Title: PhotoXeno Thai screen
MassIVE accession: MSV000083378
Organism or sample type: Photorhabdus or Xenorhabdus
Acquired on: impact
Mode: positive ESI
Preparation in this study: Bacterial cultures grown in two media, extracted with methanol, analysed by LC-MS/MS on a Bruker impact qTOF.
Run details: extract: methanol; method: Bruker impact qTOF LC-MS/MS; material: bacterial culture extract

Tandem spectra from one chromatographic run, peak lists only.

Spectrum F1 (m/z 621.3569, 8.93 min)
* mz[100.111] = 157
* mz[102.066] = 578
* mz[117.091] = 193
* mz[124.080] = 568
* mz[131.069] = 85
* mz[133.086] = 999
* mz[144.076] = 247
* mz[146.093] = 325
* mz[155.099] = 92
* mz[166.090] = 134
* mz[168.107] = 89
* mz[177.112] = 367
* mz[188.103] = 118
* mz[221.139] = 98

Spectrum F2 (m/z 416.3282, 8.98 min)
* mz[119.085] = 999
* mz[120.088] = 109
* mz[135.080] = 121

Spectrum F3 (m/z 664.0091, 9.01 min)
* mz[99.079] = 168
* mz[102.066] = 433
* mz[117.090] = 168
* mz[124.080] = 507
* mz[133.085] = 999
* mz[144.077] = 183
* mz[146.093] = 306
* mz[155.099] = 202
* mz[157.122] = 152
* mz[166.090] = 172
* mz[168.106] = 123
* mz[177.112] = 446
* mz[221.138] = 214
* mz[354.275] = 128

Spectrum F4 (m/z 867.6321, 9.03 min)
* mz[100.111] = 544
* mz[133.085] = 170
* mz[177.112] = 125
* mz[210.148] = 215
* mz[213.159] = 125
* mz[224.164] = 123
* mz[340.259] = 999
* mz[341.263] = 257
* mz[354.274] = 308
* mz[453.167] = 909
* mz[453.342] = 245
* mz[454.170] = 238
* mz[467.359] = 403
* mz[580.443] = 174

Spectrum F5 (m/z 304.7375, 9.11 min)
* mz[96.087] = 186
* mz[100.111] = 999
* mz[107.000] = 151
* mz[114.093] = 209
* mz[119.084] = 218
* mz[129.995] = 191
* mz[130.086] = 284
* mz[134.956] = 151
* mz[136.976] = 364
* mz[153.039] = 142
* mz[194.146] = 160
* mz[240.008] = 146
* mz[257.201] = 142
* mz[286.059] = 169

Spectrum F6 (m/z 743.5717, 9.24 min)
* mz[100.111] = 999
* mz[101.114] = 55
* mz[102.067] = 95
* mz[124.080] = 74
* mz[133.085] = 155
* mz[177.113] = 60
* mz[213.196] = 95
* mz[224.164] = 227
* mz[241.191] = 164
* mz[368.290] = 976
* mz[369.294] = 187
* mz[495.390] = 320
* mz[496.393] = 88
* mz[622.488] = 71

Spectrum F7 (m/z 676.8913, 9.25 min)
* mz[99.079] = 224
* mz[102.066] = 455
* mz[117.090] = 192
* mz[124.080] = 519
* mz[133.085] = 999
* mz[144.076] = 185
* mz[146.093] = 297
* mz[155.099] = 204
* mz[157.122] = 151
* mz[166.090] = 191
* mz[177.112] = 520
* mz[221.138] = 198
* mz[253.155] = 210
* mz[370.234] = 295

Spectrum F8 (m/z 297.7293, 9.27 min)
* mz[105.033] = 999
* mz[106.036] = 65
* mz[178.077] = 143
* mz[179.085] = 367
* mz[180.087] = 45
* mz[207.081] = 114

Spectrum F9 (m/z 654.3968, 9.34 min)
* mz[102.066] = 743
* mz[117.090] = 262
* mz[124.080] = 566
* mz[133.086] = 999
* mz[144.077] = 276
* mz[146.093] = 304
* mz[155.098] = 150
* mz[166.090] = 146
* mz[168.106] = 133
* mz[177.112] = 407
* mz[188.103] = 117
* mz[225.123] = 237
* mz[243.133] = 140
* mz[342.202] = 215

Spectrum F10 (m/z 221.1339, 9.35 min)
* mz[102.914] = 132
* mz[105.032] = 392
* mz[116.963] = 128
* mz[126.037] = 173
* mz[134.955] = 120
* mz[149.022] = 136
* mz[152.962] = 128
* mz[165.070] = 169
* mz[176.002] = 132
* mz[189.071] = 124
* mz[190.076] = 157
* mz[191.085] = 999
* mz[192.093] = 289
* mz[193.095] = 140

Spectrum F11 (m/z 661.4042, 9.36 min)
* mz[102.066] = 555
* mz[111.071] = 69
* mz[117.090] = 207
* mz[124.080] = 732
* mz[131.070] = 70
* mz[133.086] = 999
* mz[144.076] = 187
* mz[146.093] = 374
* mz[155.099] = 175
* mz[166.090] = 141
* mz[168.107] = 122
* mz[177.112] = 434
* mz[188.103] = 110
* mz[221.138] = 107

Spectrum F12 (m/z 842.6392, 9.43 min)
* mz[100.111] = 896
* mz[101.114] = 64
* mz[199.180] = 60
* mz[210.149] = 93
* mz[224.164] = 252
* mz[227.175] = 137
* mz[241.191] = 58
* mz[354.275] = 999
* mz[355.278] = 195
* mz[368.291] = 293
* mz[369.294] = 63
* mz[481.375] = 500
* mz[482.378] = 139
* mz[608.474] = 139

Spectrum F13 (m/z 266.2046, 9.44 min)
* mz[103.053] = 135
* mz[105.033] = 61
* mz[115.053] = 437
* mz[116.056] = 46
* mz[131.048] = 122
* mz[165.071] = 91
* mz[178.077] = 60
* mz[189.069] = 104
* mz[190.076] = 109
* mz[191.085] = 999
* mz[192.089] = 159
* mz[202.078] = 106
* mz[203.085] = 103
* mz[219.080] = 109

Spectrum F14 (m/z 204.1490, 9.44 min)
* mz[127.053] = 96
* mz[155.061] = 50
* mz[178.077] = 82
* mz[179.081] = 41
* mz[189.070] = 52
* mz[190.076] = 48
* mz[201.069] = 100
* mz[202.077] = 999

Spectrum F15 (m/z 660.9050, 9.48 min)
* mz[102.066] = 331
* mz[124.080] = 376
* mz[129.102] = 249
* mz[133.085] = 780
* mz[146.094] = 227
* mz[177.113] = 373
* mz[200.128] = 223
* mz[239.139] = 216
* mz[328.222] = 395
* mz[356.218] = 999
* mz[357.221] = 208
* mz[469.302] = 550
* mz[561.350] = 250
* mz[561.851] = 161

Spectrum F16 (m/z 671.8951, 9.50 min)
* mz[99.079] = 194
* mz[102.066] = 446
* mz[117.090] = 210
* mz[124.080] = 475
* mz[133.085] = 999
* mz[144.076] = 183
* mz[146.093] = 294
* mz[155.099] = 224
* mz[157.122] = 182
* mz[166.090] = 180
* mz[168.106] = 151
* mz[177.112] = 482
* mz[199.125] = 141
* mz[221.138] = 208

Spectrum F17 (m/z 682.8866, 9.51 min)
* mz[99.079] = 213
* mz[102.066] = 417
* mz[117.090] = 232
* mz[124.080] = 539
* mz[133.085] = 999
* mz[146.093] = 376
* mz[155.099] = 221
* mz[177.112] = 544
* mz[221.138] = 218
* mz[253.155] = 188
* mz[370.233] = 195
* mz[679.885] = 255
* mz[680.385] = 288
* mz[682.892] = 258

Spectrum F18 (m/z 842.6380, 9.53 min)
* mz[100.111] = 959
* mz[133.085] = 93
* mz[210.148] = 101
* mz[213.159] = 124
* mz[224.164] = 304
* mz[227.175] = 101
* mz[340.259] = 999
* mz[341.262] = 193
* mz[354.275] = 548
* mz[355.278] = 117
* mz[467.359] = 560
* mz[468.361] = 167
* mz[481.374] = 82
* mz[594.458] = 188

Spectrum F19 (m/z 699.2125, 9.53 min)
* mz[99.079] = 145
* mz[102.066] = 456
* mz[115.074] = 127
* mz[117.090] = 222
* mz[124.080] = 423
* mz[128.070] = 277
* mz[133.085] = 999
* mz[144.076] = 173
* mz[146.093] = 219
* mz[155.099] = 107
* mz[166.089] = 176
* mz[177.112] = 358
* mz[188.102] = 116
* mz[253.154] = 140

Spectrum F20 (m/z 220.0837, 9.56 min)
* mz[165.070] = 104
* mz[189.070] = 148
* mz[190.077] = 121
* mz[191.085] = 999
* mz[192.091] = 327
* mz[193.096] = 46

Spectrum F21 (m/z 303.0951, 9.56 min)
* mz[105.033] = 66
* mz[191.085] = 207
* mz[192.090] = 310
* mz[193.097] = 572
* mz[194.100] = 95
* mz[203.083] = 131
* mz[204.090] = 170
* mz[205.098] = 161
* mz[206.103] = 184
* mz[220.088] = 313
* mz[221.092] = 999
* mz[222.094] = 223
* mz[236.116] = 200
* mz[264.111] = 77

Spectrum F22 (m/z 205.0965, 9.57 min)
* mz[115.053] = 73
* mz[126.046] = 66
* mz[127.053] = 376
* mz[128.061] = 238
* mz[142.041] = 81
* mz[145.064] = 66
* mz[155.060] = 519
* mz[165.070] = 130
* mz[178.078] = 241
* mz[189.070] = 362
* mz[190.077] = 455
* mz[191.081] = 91
* mz[202.078] = 975
* mz[203.085] = 999

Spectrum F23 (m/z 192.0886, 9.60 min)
* mz[115.054] = 64
* mz[152.061] = 50
* mz[165.070] = 445
* mz[166.073] = 65
* mz[178.078] = 35
* mz[189.070] = 813
* mz[190.077] = 445
* mz[192.092] = 999

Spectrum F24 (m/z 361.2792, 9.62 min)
* mz[119.015] = 113
* mz[136.042] = 53
* mz[192.093] = 54
* mz[205.101] = 420
* mz[206.105] = 77
* mz[220.088] = 999
* mz[221.092] = 200
* mz[231.080] = 62
* mz[235.111] = 295
* mz[236.116] = 59
* mz[263.106] = 254
* mz[264.110] = 61
* mz[281.117] = 234
* mz[282.120] = 59

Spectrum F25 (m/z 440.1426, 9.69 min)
* mz[100.110] = 763
* mz[123.116] = 193
* mz[129.101] = 193
* mz[142.085] = 212
* mz[144.084] = 197
* mz[205.102] = 287
* mz[220.088] = 999
* mz[221.091] = 275
* mz[224.075] = 232
* mz[263.104] = 189
* mz[337.074] = 193
* mz[425.899] = 216
* mz[437.197] = 850
* mz[438.198] = 515

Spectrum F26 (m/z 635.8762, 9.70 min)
* mz[102.066] = 694
* mz[115.075] = 76
* mz[117.091] = 220
* mz[124.080] = 619
* mz[133.085] = 999
* mz[144.076] = 127
* mz[146.093] = 299
* mz[155.098] = 156
* mz[166.090] = 143
* mz[168.107] = 92
* mz[177.112] = 309
* mz[188.103] = 74
* mz[221.138] = 87
* mz[352.246] = 155

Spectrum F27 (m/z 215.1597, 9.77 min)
* mz[115.053] = 71
* mz[127.052] = 45
* mz[128.056] = 49
* mz[143.084] = 40
* mz[165.073] = 75
* mz[189.071] = 155
* mz[190.077] = 135
* mz[191.085] = 999
* mz[192.093] = 294

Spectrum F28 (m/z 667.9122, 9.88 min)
* mz[102.066] = 524
* mz[117.090] = 289
* mz[124.080] = 552
* mz[133.085] = 999
* mz[144.076] = 127
* mz[146.093] = 412
* mz[155.099] = 206
* mz[166.090] = 117
* mz[168.107] = 172
* mz[177.112] = 498
* mz[188.103] = 136
* mz[190.120] = 111
* mz[199.125] = 140
* mz[221.138] = 204

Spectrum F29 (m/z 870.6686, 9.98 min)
* mz[100.111] = 752
* mz[101.114] = 47
* mz[133.086] = 109
* mz[156.101] = 53
* mz[213.196] = 78
* mz[224.164] = 270
* mz[241.191] = 129
* mz[368.291] = 999
* mz[369.293] = 215
* mz[495.390] = 363
* mz[496.392] = 106
* mz[622.488] = 116

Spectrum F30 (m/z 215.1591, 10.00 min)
* mz[98.059] = 228
* mz[102.952] = 57
* mz[105.050] = 58
* mz[115.053] = 154
* mz[128.062] = 72
* mz[142.040] = 126
* mz[154.070] = 112
* mz[165.069] = 189
* mz[189.070] = 79
* mz[190.078] = 143
* mz[191.085] = 999
* mz[192.093] = 487
* mz[202.078] = 88
* mz[204.096] = 63

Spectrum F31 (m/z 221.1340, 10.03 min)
* mz[115.051] = 48
* mz[120.079] = 50
* mz[138.970] = 48
* mz[142.040] = 68
* mz[151.083] = 43
* mz[165.070] = 241
* mz[166.074] = 45
* mz[189.070] = 178
* mz[190.077] = 233
* mz[191.086] = 999
* mz[192.092] = 616
* mz[193.092] = 49
* mz[203.083] = 68
* mz[204.093] = 49

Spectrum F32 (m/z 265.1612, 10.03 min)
* mz[115.054] = 168
* mz[118.065] = 148
* mz[128.064] = 256
* mz[134.962] = 156
* mz[143.046] = 196
* mz[191.087] = 783
* mz[192.094] = 999
* mz[193.096] = 180
* mz[202.078] = 248
* mz[203.084] = 260
* mz[204.094] = 228
* mz[219.084] = 228
* mz[220.088] = 603
* mz[221.092] = 348

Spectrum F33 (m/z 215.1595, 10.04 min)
* mz[98.058] = 80
* mz[120.079] = 72
* mz[132.106] = 67
* mz[139.127] = 80
* mz[142.039] = 116
* mz[149.917] = 84
* mz[152.059] = 101
* mz[154.073] = 71
* mz[165.071] = 233
* mz[189.070] = 221
* mz[190.076] = 158
* mz[191.086] = 999
* mz[192.093] = 429
* mz[204.092] = 72

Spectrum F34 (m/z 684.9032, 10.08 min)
* mz[99.079] = 108
* mz[102.066] = 486
* mz[117.090] = 289
* mz[124.080] = 524
* mz[133.085] = 999
* mz[144.076] = 175
* mz[146.093] = 357
* mz[155.098] = 209
* mz[166.090] = 195
* mz[168.107] = 158
* mz[177.112] = 460
* mz[188.103] = 132
* mz[199.125] = 125
* mz[221.139] = 191

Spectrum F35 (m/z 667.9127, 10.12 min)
* mz[102.066] = 507
* mz[117.090] = 260
* mz[124.080] = 572
* mz[133.085] = 999
* mz[146.093] = 316
* mz[155.098] = 240
* mz[166.090] = 176
* mz[168.107] = 190
* mz[177.112] = 465
* mz[253.154] = 357
* mz[271.166] = 263
* mz[342.239] = 164
* mz[370.234] = 575
* mz[483.317] = 272

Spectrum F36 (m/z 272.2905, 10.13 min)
* mz[101.948] = 146
* mz[106.064] = 254
* mz[111.082] = 146
* mz[131.013] = 141
* mz[155.071] = 155
* mz[167.073] = 410
* mz[180.080] = 999
* mz[181.085] = 278
* mz[188.968] = 146
* mz[191.116] = 174
* mz[197.132] = 217
* mz[232.136] = 490
* mz[247.124] = 151
* mz[254.286] = 599

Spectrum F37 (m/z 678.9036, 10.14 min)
* mz[99.079] = 103
* mz[102.066] = 596
* mz[115.075] = 86
* mz[117.090] = 187
* mz[124.080] = 525
* mz[133.085] = 999
* mz[144.076] = 150
* mz[146.093] = 254
* mz[155.098] = 151
* mz[166.089] = 102
* mz[168.107] = 93
* mz[177.112] = 308
* mz[188.103] = 89
* mz[221.138] = 94

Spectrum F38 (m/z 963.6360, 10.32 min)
* mz[102.067] = 259
* mz[117.090] = 420
* mz[124.080] = 374
* mz[133.085] = 999
* mz[144.076] = 249
* mz[146.093] = 197
* mz[166.090] = 183
* mz[177.112] = 373
* mz[188.102] = 147
* mz[340.258] = 215
* mz[354.275] = 318
* mz[467.359] = 231
* mz[608.377] = 740
* mz[609.383] = 226

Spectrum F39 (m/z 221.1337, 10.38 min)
* mz[119.019] = 48
* mz[134.035] = 48
* mz[140.037] = 65
* mz[144.981] = 45
* mz[144.998] = 48
* mz[156.032] = 43
* mz[172.024] = 45
* mz[178.109] = 45
* mz[189.071] = 158
* mz[190.077] = 115
* mz[191.085] = 999
* mz[192.091] = 237
* mz[193.093] = 102
* mz[219.082] = 48

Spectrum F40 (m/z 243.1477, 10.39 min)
* mz[98.062] = 359
* mz[99.983] = 188
* mz[118.007] = 204
* mz[120.080] = 999
* mz[130.066] = 199
* mz[134.015] = 166
* mz[137.071] = 265
* mz[150.949] = 199
* mz[153.893] = 204
* mz[154.073] = 353
* mz[162.973] = 182
* mz[168.045] = 171
* mz[192.093] = 171
* mz[239.204] = 204

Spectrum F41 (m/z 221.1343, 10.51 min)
* mz[115.053] = 109
* mz[123.113] = 96
* mz[124.061] = 78
* mz[134.976] = 70
* mz[142.038] = 137
* mz[165.071] = 220
* mz[172.081] = 66
* mz[189.069] = 234
* mz[191.085] = 999
* mz[192.092] = 390
* mz[193.095] = 96
* mz[193.114] = 68
* mz[203.083] = 129
* mz[219.078] = 107

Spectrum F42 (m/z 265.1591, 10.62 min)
* mz[97.966] = 154
* mz[98.984] = 297
* mz[107.085] = 190
* mz[142.062] = 154
* mz[160.998] = 154
* mz[163.953] = 200
* mz[184.204] = 179
* mz[191.087] = 999
* mz[192.094] = 610
* mz[202.080] = 164
* mz[203.085] = 215
* mz[204.087] = 225
* mz[220.087] = 425
* mz[221.092] = 374

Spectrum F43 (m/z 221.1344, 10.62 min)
* mz[103.005] = 61
* mz[105.031] = 59
* mz[115.051] = 150
* mz[133.075] = 61
* mz[137.964] = 93
* mz[142.041] = 106
* mz[162.948] = 61
* mz[179.099] = 74
* mz[189.072] = 69
* mz[190.080] = 191
* mz[191.085] = 999
* mz[192.093] = 376
* mz[193.098] = 113
* mz[202.081] = 88

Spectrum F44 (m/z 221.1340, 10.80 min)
* mz[102.914] = 119
* mz[113.037] = 78
* mz[115.056] = 81
* mz[131.035] = 81
* mz[132.997] = 91
* mz[134.981] = 89
* mz[140.000] = 76
* mz[158.990] = 104
* mz[188.021] = 101
* mz[189.070] = 238
* mz[190.076] = 238
* mz[191.086] = 999
* mz[192.093] = 303
* mz[204.087] = 119

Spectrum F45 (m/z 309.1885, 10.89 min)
* mz[95.084] = 999
* mz[97.100] = 763
* mz[138.950] = 781
* mz[144.055] = 672
* mz[164.997] = 563
* mz[166.085] = 545
* mz[172.202] = 763
* mz[175.036] = 836
* mz[178.947] = 563
* mz[184.109] = 599
* mz[198.044] = 618
* mz[201.032] = 944
* mz[209.115] = 872
* mz[221.102] = 690

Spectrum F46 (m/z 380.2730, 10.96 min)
* mz[111.117] = 9
* mz[124.043] = 11
* mz[132.101] = 16
* mz[142.052] = 9
* mz[154.083] = 25
* mz[170.049] = 19
* mz[188.059] = 12
* mz[196.096] = 11
* mz[267.193] = 167
* mz[268.196] = 21
* mz[354.228] = 22
* mz[372.240] = 25
* mz[380.276] = 999

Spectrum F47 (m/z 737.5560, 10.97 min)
* mz[99.079] = 69
* mz[102.066] = 381
* mz[115.074] = 87
* mz[117.090] = 162
* mz[124.080] = 334
* mz[133.085] = 695
* mz[144.076] = 106
* mz[146.093] = 189
* mz[155.099] = 107
* mz[166.090] = 85
* mz[168.107] = 83
* mz[177.112] = 250
* mz[380.277] = 999
* mz[381.280] = 204

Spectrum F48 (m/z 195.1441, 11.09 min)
* mz[98.058] = 569
* mz[100.075] = 368
* mz[122.095] = 236
* mz[124.111] = 270
* mz[135.045] = 229
* mz[136.111] = 243
* mz[141.103] = 354
* mz[154.072] = 312
* mz[163.087] = 298
* mz[164.108] = 728
* mz[169.132] = 326
* mz[191.084] = 999
* mz[192.093] = 603
* mz[193.135] = 409

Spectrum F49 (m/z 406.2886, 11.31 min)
* mz[102.054] = 134
* mz[149.026] = 200
* mz[166.053] = 863
* mz[167.056] = 110
* mz[168.049] = 97
* mz[264.270] = 72
* mz[293.210] = 186
* mz[294.279] = 156
* mz[340.285] = 756
* mz[341.287] = 163
* mz[406.293] = 999
